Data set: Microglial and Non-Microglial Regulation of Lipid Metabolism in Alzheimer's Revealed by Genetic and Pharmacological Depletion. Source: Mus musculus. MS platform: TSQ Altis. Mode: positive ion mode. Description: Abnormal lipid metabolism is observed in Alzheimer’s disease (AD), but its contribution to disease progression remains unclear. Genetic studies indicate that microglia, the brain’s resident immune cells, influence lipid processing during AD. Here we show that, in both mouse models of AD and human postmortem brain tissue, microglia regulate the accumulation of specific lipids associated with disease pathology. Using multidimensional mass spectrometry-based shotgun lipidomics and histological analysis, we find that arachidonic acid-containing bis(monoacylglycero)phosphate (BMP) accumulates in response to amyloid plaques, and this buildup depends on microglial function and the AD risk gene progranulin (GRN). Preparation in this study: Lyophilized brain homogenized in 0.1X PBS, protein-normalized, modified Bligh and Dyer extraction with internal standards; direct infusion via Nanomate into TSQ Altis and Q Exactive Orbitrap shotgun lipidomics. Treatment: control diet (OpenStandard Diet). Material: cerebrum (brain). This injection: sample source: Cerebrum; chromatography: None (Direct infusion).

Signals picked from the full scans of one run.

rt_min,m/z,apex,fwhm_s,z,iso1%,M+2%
5.40,649.4,2.1e5,7,-,-,-
5.40,728.7,2.1e5,266,-,-,-
5.41,701.5,3.7e5,23,1,54,-
5.41,730.3,3.3e5,11,-,-,-
5.41,687.7,3.0e5,34,-,-,-
5.41,702.0,2.9e5,5,-,-,-
5.41,634.9,2.6e5,16,-,-,-
5.41,670.4,2.6e5,49,-,-,-
5.41,704.1,2.5e5,10,-,-,-
5.41,609.2,2.2e5,31,-,-,-
5.42,631.5,3.4e5,46,-,-,-
5.42,899.6,3.2e5,20,-,-,-
5.42,910.7,2.7e5,278,-,-,-
5.42,909.2,2.6e5,29,-,-,-
5.42,639.4,2.3e5,12,-,-,-
5.42,691.7,2.2e5,13,-,-,-
5.42,689.3,2.2e5,278,-,-,-
5.42,927.6,2.1e5,6,-,-,-
5.42,614.4,2.1e5,48,-,-,-
5.42,640.4,2.0e5,14,-,-,-
5.44,752.1,3.9e5,6,-,-,-
5.44,698.5,2.9e5,309,-,-,-
5.44,904.0,2.7e5,51,-,-,-
5.44,897.5,2.7e5,269,-,-,-
5.44,902.6,2.6e5,63,-,-,-
5.44,904.6,2.4e5,18,-,-,-
5.44,623.5,2.4e5,25,-,-,-
5.44,948.3,2.4e5,30,1,77,-
5.44,620.4,2.2e5,26,-,-,-
5.44,719.9,2.2e5,17,-,-,-
5.44,619.5,2.1e5,22,-,-,-
5.44,906.5,2.1e5,267,-,-,-
5.45,731.2,3.1e5,10,-,-,-
5.45,969.4,2.3e5,21,-,-,-
5.45,703.5,2.3e5,8,-,-,-
5.45,983.7,2.2e5,11,-,-,-
5.45,894.5,2.1e5,31,-,-,-
5.45,688.8,2.0e5,35,-,-,-
5.46,765.6,1.6e6,329,-,-,-
5.46,673.6,3.3e5,18,-,-,-
5.46,704.6,2.6e5,31,-,-,-
5.46,979.4,2.3e5,29,-,-,-
5.46,865.4,2.2e5,17,-,-,-
5.46,947.1,2.1e5,10,-,-,-
5.46,919.4,2.1e5,56,-,-,-
5.48,830.7,3.5e5,10,-,-,-
5.48,645.2,3.1e5,20,-,-,-
5.48,643.8,2.6e5,6,-,-,-
5.48,611.4,2.3e5,26,-,-,-
5.48,655.4,2.3e5,49,-,-,-
5.48,635.4,2.2e5,34,-,-,-
5.49,891.7,2.8e5,8,-,-,-
5.49,890.8,2.5e5,28,-,-,-
5.49,915.2,2.4e5,11,-,-,-
5.49,881.7,2.4e5,18,-,-,-
5.49,908.4,2.3e5,8,-,-,-
5.49,858.5,2.2e5,14,-,-,-
5.49,853.4,2.2e5,5,-,-,-
5.49,933.0,2.1e5,16,-,-,-
5.50,845.9,2.6e5,16,-,-,-
5.50,615.4,2.2e5,30,-,-,-
5.50,920.9,2.1e5,18,-,-,-
5.50,903.6,2.1e5,13,-,-,-
5.50,667.7,2.1e5,42,-,-,-
5.52,605.3,2.4e5,26,-,-,-
5.52,720.7,2.4e5,11,-,-,-
5.52,828.9,2.4e5,10,-,-,-
5.52,888.8,2.3e5,31,-,-,-
5.52,668.4,2.2e5,63,-,-,-
5.52,714.9,2.1e5,42,-,-,-
5.52,893.9,2.1e5,52,-,-,-
5.52,671.3,2.1e5,22,-,-,-
5.53,777.9,4.9e5,10,-,-,-
5.53,826.2,2.7e5,14,-,-,-
5.53,733.5,2.7e5,14,-,-,-
5.53,863.6,2.6e5,22,-,-,-
5.53,861.3,2.5e5,28,-,-,-
5.53,647.1,2.4e5,34,-,-,-
5.53,912.9,2.3e5,26,-,-,-
5.53,895.4,2.3e5,10,-,-,-
5.53,877.0,2.3e5,10,-,-,-
5.53,872.5,2.3e5,20,-,-,-
5.53,906.2,2.2e5,7,-,-,-
5.53,605.8,2.1e5,10,-,-,-
5.54,653.4,3.8e5,57,1,67,-
5.54,613.5,3.4e5,9,-,-,-
5.54,612.5,2.7e5,22,-,-,-
5.54,745.4,2.6e5,22,-,-,-
5.54,677.3,2.5e5,28,-,-,-
5.54,603.4,2.4e5,281,-,-,-
5.54,615.7,2.3e5,22,-,-,-
5.54,889.5,2.3e5,33,-,-,-
5.54,920.0,2.3e5,21,-,-,-
5.54,924.9,2.2e5,10,1,89,-
5.54,659.7,2.2e5,47,-,-,-
5.54,627.0,2.2e5,16,-,-,-
5.54,931.2,2.1e5,18,-,-,-
5.54,610.4,2.1e5,7,-,-,-
5.56,675.7,2.7e5,18,-,-,-
5.56,909.8,2.3e5,36,-,-,-
5.56,705.6,2.2e5,275,-,-,-
5.56,962.7,2.1e5,28,-,-,-
5.56,943.2,2.1e5,14,-,-,-
5.56,634.0,2.1e5,27,-,-,-
5.57,746.2,3.5e5,29,-,-,-
5.57,826.5,3.4e5,63,-,-,-
5.57,898.2,2.5e5,15,-,-,-
5.57,877.7,2.4e5,9,-,-,-
5.57,657.3,2.1e5,21,-,-,-
5.58,892.7,2.4e5,20,-,-,-
5.58,904.8,2.4e5,32,-,-,-
5.58,886.8,2.1e5,32,-,-,-
5.58,642.4,2.1e5,38,-,-,-
5.58,620.2,2.1e5,47,-,-,-
5.58,926.6,2.0e5,41,-,-,-
5.60,762.6,6.5e5,281,-,-,-
5.60,882.2,2.5e5,7,-,-,-
5.60,727.6,2.5e5,73,-,-,-
5.60,946.9,2.2e5,20,-,-,-
5.60,618.3,2.1e5,18,-,-,-
5.61,778.3,5.5e5,16,-,-,-
5.61,717.4,2.8e5,33,-,-,-
5.61,862.7,2.6e5,26,-,-,-
5.61,918.7,2.5e5,309,-,-,-
5.61,718.7,2.4e5,37,-,-,-
5.61,619.3,2.4e5,37,-,-,-
5.61,613.4,2.3e5,15,-,-,-
5.61,639.4,2.3e5,9,-,-,-
5.61,716.5,2.3e5,280,-,-,-
5.61,936.4,2.3e5,22,-,-,-
5.61,844.9,2.2e5,13,-,-,-
5.61,859.2,2.1e5,9,-,-,-
5.61,961.4,2.1e5,12,-,-,-
5.61,689.7,2.1e5,11,-,-,-
5.62,641.5,2.8e5,41,-,-,-
5.62,921.3,2.8e5,11,-,-,-
5.62,645.8,2.7e5,10,-,-,-
5.62,691.4,2.5e5,38,-,-,-
5.62,638.4,2.5e5,14,-,-,-
5.62,621.4,2.5e5,19,-,-,-
5.62,868.7,2.3e5,22,-,-,-
5.62,885.6,2.3e5,70,-,-,-
5.62,939.4,2.2e5,50,-,-,-
5.62,663.0,2.2e5,27,-,-,-
5.62,991.2,2.1e5,44,-,-,-
5.62,678.3,2.0e5,6,-,-,-
5.64,805.3,4.2e5,7,-,-,-
5.64,856.2,2.6e5,4,-,-,-
5.64,717.9,2.3e5,14,-,-,-
5.64,902.0,2.3e5,18,-,-,-
5.64,677.9,2.3e5,12,-,-,-
5.64,855.3,2.1e5,11,-,-,-
5.65,713.5,2.5e5,15,-,-,-
5.65,700.1,2.2e5,14,-,-,-
5.65,987.0,2.2e5,4,-,-,-
5.66,853.9,2.9e5,9,-,-,-
5.66,667.1,2.6e5,5,-,-,-
5.66,620.9,2.2e5,20,-,-,-
5.66,928.0,2.2e5,283,-,-,-
5.66,966.4,2.1e5,38,-,-,-
5.66,932.6,2.1e5,22,-,-,-
5.66,685.5,2.1e5,43,-,-,-
5.68,810.6,6.0e5,57,-,-,-
5.68,704.5,2.9e5,10,-,-,-
5.68,717.0,2.5e5,7,-,-,-
5.68,638.8,2.3e5,9,-,-,-
5.68,959.7,2.2e5,8,-,-,-
5.69,709.5,3.7e5,287,-,-,-
5.69,762.9,2.8e5,4,-,-,-
5.69,730.8,2.8e5,8,-,-,-
5.69,993.7,2.6e5,38,-,-,-
5.69,985.9,2.6e5,7,-,-,-
5.69,914.2,2.4e5,4,-,-,-
5.69,616.7,2.3e5,39,-,-,-
5.69,714.5,2.1e5,25,-,-,-
5.69,890.0,2.1e5,6,-,-,-
5.70,924.5,2.7e5,53,-,-,-
5.70,942.7,2.6e5,20,-,-,-
5.70,936.8,2.2e5,26,-,-,-
5.70,895.7,2.2e5,18,-,-,-
5.70,698.0,2.0e5,14,-,-,-
5.72,707.2,2.9e5,31,-,-,-
5.72,726.7,2.8e5,6,-,-,-
5.72,900.9,2.7e5,21,-,-,-
5.72,867.5,2.5e5,10,-,-,-
5.72,656.8,2.3e5,10,-,-,-
5.72,930.2,2.1e5,39,-,-,-
5.72,907.9,2.1e5,21,-,-,-
5.73,754.1,6.4e5,4,-,-,-
5.73,745.1,2.8e5,15,-,-,-
5.73,675.4,2.7e5,13,-,-,-
5.73,901.5,2.4e5,26,-,-,-
5.73,863.4,2.3e5,26,-,-,-
5.73,865.0,2.3e5,26,-,-,-
5.73,883.1,2.2e5,22,-,-,-
5.73,969.7,2.1e5,36,-,-,-
5.73,879.3,2.1e5,10,-,-,-
5.73,985.6,2.1e5,34,-,-,-
5.74,827.5,2.7e5,13,-,-,-
5.74,875.2,2.4e5,5,-,-,-
5.74,701.8,2.4e5,15,-,-,-
5.74,912.8,2.2e5,27,-,-,-
5.74,600.7,2.2e5,6,-,-,-
5.74,609.5,2.2e5,40,-,-,-
5.74,649.8,2.1e5,29,-,-,-
5.74,686.7,2.1e5,22,-,-,-
5.74,877.0,2.1e5,11,-,-,-
5.74,662.0,2.1e5,22,-,-,-
5.76,645.6,2.7e5,67,-,-,-
5.76,871.6,2.6e5,52,-,-,-
5.76,913.5,2.4e5,7,-,-,-
5.76,718.3,2.4e5,11,-,-,-
5.76,955.6,2.3e5,32,1,85,-
5.77,779.3,4.3e5,10,-,-,-
5.77,897.9,2.7e5,8,-,-,-
5.77,965.9,2.4e5,27,-,-,-
5.77,615.3,2.3e5,14,-,-,-
5.77,719.3,2.3e5,10,-,-,-
5.77,972.5,2.2e5,55,1,91,-
5.78,748.7,4.3e5,37,-,-,-
5.78,879.6,2.7e5,66,-,-,-
5.78,921.6,2.2e5,37,-,-,-
5.80,943.1,2.1e5,10,-,-,-
5.81,705.4,2.6e5,15,-,-,-
5.81,884.5,2.4e5,31,-,-,-
5.81,638.4,2.2e5,9,-,-,-
5.81,702.9,2.1e5,16,-,-,-
5.82,674.7,3.2e5,10,-,-,-
5.82,729.6,2.6e5,41,-,-,-
5.82,876.3,2.6e5,10,-,-,-
5.82,954.0,2.3e5,27,-,-,-
5.82,922.4,2.2e5,60,-,-,-
5.82,986.5,2.2e5,30,1,80,-
5.84,873.4,2.4e5,23,-,-,-
5.84,704.8,2.4e5,10,-,-,-
5.84,664.0,2.1e5,20,-,-,-
5.84,972.1,2.1e5,14,-,-,-
5.85,747.8,3.1e5,9,-,-,-
5.85,847.0,2.8e5,6,-,-,-
5.85,831.0,2.6e5,12,-,-,-
5.85,903.3,2.5e5,38,-,-,-
5.85,633.6,2.4e5,6,-,-,-
5.85,911.1,2.2e5,10,-,-,-
5.85,944.0,2.2e5,16,-,-,-
5.85,954.8,2.2e5,26,-,-,-
5.85,967.7,2.2e5,65,1,85,-
5.85,676.9,2.1e5,26,-,-,-
5.85,703.9,2.1e5,20,-,-,-
5.85,922.8,2.1e5,24,-,-,-
5.86,699.3,2.6e5,14,-,-,-
5.86,827.7,2.3e5,10,-,-,-
5.86,867.0,2.3e5,30,-,-,-
5.88,746.3,2.9e5,14,-,-,-
5.88,890.4,2.8e5,8,-,-,-
5.88,874.4,2.4e5,37,-,-,-
5.88,970.5,2.3e5,60,-,-,-
5.88,627.2,2.1e5,19,-,-,-
5.89,707.6,2.8e5,26,-,-,-
5.89,619.0,2.7e5,23,-,-,-
5.89,950.6,2.2e5,52,-,-,-
5.89,893.4,2.2e5,55,-,-,-
5.89,702.5,2.1e5,5,-,-,-
5.91,802.8,5.6e5,7,-,-,-
5.91,710.7,4.1e5,32,-,-,-
5.91,678.9,4.0e5,6,-,-,-
5.91,637.5,3.7e5,26,-,-,-
5.91,631.5,3.5e5,36,-,-,-
5.91,745.6,2.8e5,35,-,-,-
5.91,726.0,2.5e5,6,-,-,-
5.91,983.4,2.3e5,14,-,-,-
5.91,622.4,2.3e5,8,-,-,-
5.91,892.2,2.3e5,35,-,-,-
5.91,917.2,2.1e5,15,-,-,-
5.91,950.0,2.1e5,28,-,-,-
5.91,925.3,2.1e5,18,-,-,-
5.91,667.3,2.1e5,35,-,-,-
5.92,747.4,4.6e5,71,-,-,-
5.92,675.1,3.2e5,7,1,65,-
5.92,749.6,3.1e5,18,-,-,-
5.92,829.9,2.9e5,11,-,-,-
5.92,858.6,2.8e5,28,-,-,-
5.92,662.2,2.2e5,13,-,-,-
5.92,625.3,2.1e5,28,-,-,-
5.92,964.6,2.1e5,29,1,82,-
5.92,884.1,2.1e5,14,-,-,-
5.93,776.6,5.5e5,303,-,-,-
5.93,859.6,2.6e5,50,-,-,-
5.93,867.9,2.4e5,38,1,62,-
5.95,673.1,3.4e5,303,-,-,-
5.95,878.8,3.2e5,20,-,-,-
5.95,744.5,2.7e5,74,-,-,-
5.95,872.8,2.5e5,30,-,-,-
5.95,666.8,2.5e5,19,-,-,-
5.95,923.8,2.4e5,15,-,-,-
5.95,612.5,2.3e5,17,-,-,-
5.95,937.5,2.2e5,42,-,-,-
5.95,971.6,2.1e5,8,-,-,-
5.95,649.0,2.1e5,58,-,-,-
5.95,628.5,2.1e5,22,-,-,-
5.95,940.9,2.1e5,46,-,-,-
5.96,752.8,4.7e5,6,-,-,-
5.96,877.5,3.1e5,19,-,-,-
5.96,862.4,2.6e5,22,-,-,-
5.96,967.1,2.5e5,21,-,-,-
5.96,951.8,2.5e5,43,-,-,-
5.96,934.8,2.4e5,42,1,83,-
5.96,881.5,2.3e5,56,-,-,-
5.96,663.2,2.3e5,11,-,-,-
5.96,928.6,2.2e5,28,-,-,-
5.96,930.4,2.2e5,23,-,-,-
5.96,947.9,2.2e5,24,-,-,-
5.97,825.6,3.7e5,21,-,-,-
5.97,899.1,2.8e5,34,-,-,-
5.97,886.3,2.3e5,7,-,-,-
5.97,903.2,2.2e5,8,-,-,-
5.97,719.5,2.2e5,21,-,-,-
5.97,944.8,2.2e5,18,-,-,-
5.97,888.9,2.1e5,12,-,-,-
5.99,749.2,4.2e5,313,-,-,-
5.99,900.6,2.9e5,67,-,-,-
5.99,729.2,2.5e5,16,-,-,-
5.99,883.6,2.5e5,37,-,-,-
5.99,983.6,2.3e5,10,-,-,-
5.99,630.5,2.2e5,26,-,-,-
6.00,704.4,2.7e5,14,-,-,-
6.00,985.3,2.5e5,8,-,-,-
6.00,903.6,2.4e5,15,-,-,-
6.00,688.4,2.1e5,20,-,-,-
6.01,748.2,4.5e5,18,-,-,-
6.01,750.6,4.1e5,59,-,-,-
6.01,904.5,2.6e5,21,-,-,-
6.01,858.0,2.3e5,14,-,-,-
6.01,623.6,2.3e5,56,-,-,-
6.01,708.8,2.3e5,10,-,-,-
6.01,990.7,2.2e5,40,-,-,-
6.01,861.0,2.1e5,12,-,-,-
6.03,723.3,4.9e5,5,-,-,-
6.03,831.6,3.0e5,89,-,-,-
6.03,827.4,2.5e5,9,-,-,-
6.03,637.0,2.5e5,12,-,-,-
6.03,638.1,2.3e5,26,-,-,-
6.03,897.2,2.3e5,7,-,-,-
6.03,601.2,2.3e5,11,-,-,-
6.03,890.8,2.1e5,9,-,-,-
6.03,624.7,2.1e5,18,-,-,-
6.03,984.7,2.0e5,12,-,-,-
6.04,751.8,3.5e5,18,-,-,-
6.04,936.1,2.9e5,5,-,-,-
6.04,859.2,2.5e5,23,-,-,-
6.04,847.7,2.3e5,6,-,-,-
6.05,730.2,3.4e5,27,-,-,-
6.05,651.6,2.9e5,73,-,-,-
6.05,638.9,2.5e5,13,-,-,-
6.05,883.3,2.3e5,22,1,61,-
6.05,939.8,2.3e5,18,-,-,-
6.05,950.0,2.1e5,31,-,-,-
6.05,720.9,2.0e5,14,-,-,-
6.07,876.6,2.7e5,307,-,-,-
6.07,942.2,2.4e5,22,-,-,-
6.07,866.2,2.3e5,19,-,-,-
6.07,901.9,2.2e5,13,-,-,-
6.07,890.1,2.2e5,18,-,-,-
6.08,913.6,3.9e5,6,-,-,-
6.08,862.6,2.7e5,26,-,-,-
6.08,863.7,2.5e5,15,-,-,-
6.08,660.2,2.2e5,10,-,-,-
6.08,677.4,2.1e5,24,-,-,-
6.09,746.6,5.0e5,48,-,-,-
6.09,707.0,2.9e5,13,-,-,-
6.09,860.0,2.7e5,19,-,-,-
6.09,763.1,2.6e5,5,-,-,-
6.09,870.3,2.3e5,12,-,-,-
6.09,699.6,2.2e5,14,-,-,-
6.09,704.9,2.2e5,4,-,-,-
6.09,716.0,2.1e5,28,-,-,-
6.11,777.4,4.7e5,32,-,-,-
6.11,811.4,4.7e5,7,-,-,-
6.11,731.1,3.4e5,10,-,-,-
6.11,895.9,2.2e5,14,-,-,-
6.11,634.6,2.1e5,34,-,-,-
6.11,931.7,2.0e5,38,-,-,-
6.12,874.8,2.6e5,6,1,87,-
6.12,896.3,2.6e5,26,-,-,-
6.12,711.8,2.4e5,48,-,-,-
6.12,980.5,2.3e5,19,-,-,-
6.12,919.7,2.2e5,18,-,-,-
6.12,728.5,2.1e5,18,-,-,-
6.13,750.8,3.1e5,6,-,-,-
6.13,827.7,2.9e5,5,-,-,-
6.13,704.6,2.9e5,28,-,-,-
6.13,623.2,2.8e5,56,-,-,-
6.13,861.7,2.7e5,41,-,-,-
6.13,824.2,2.6e5,14,-,-,-
6.13,886.7,2.6e5,34,-,-,-
6.13,927.1,2.2e5,17,-,-,-
6.13,714.9,2.1e5,34,-,-,-
6.13,686.9,2.1e5,5,-,-,-
6.13,929.8,2.1e5,18,-,-,-
6.15,732.4,2.8e5,26,-,-,-
6.15,884.6,2.5e5,17,-,-,-
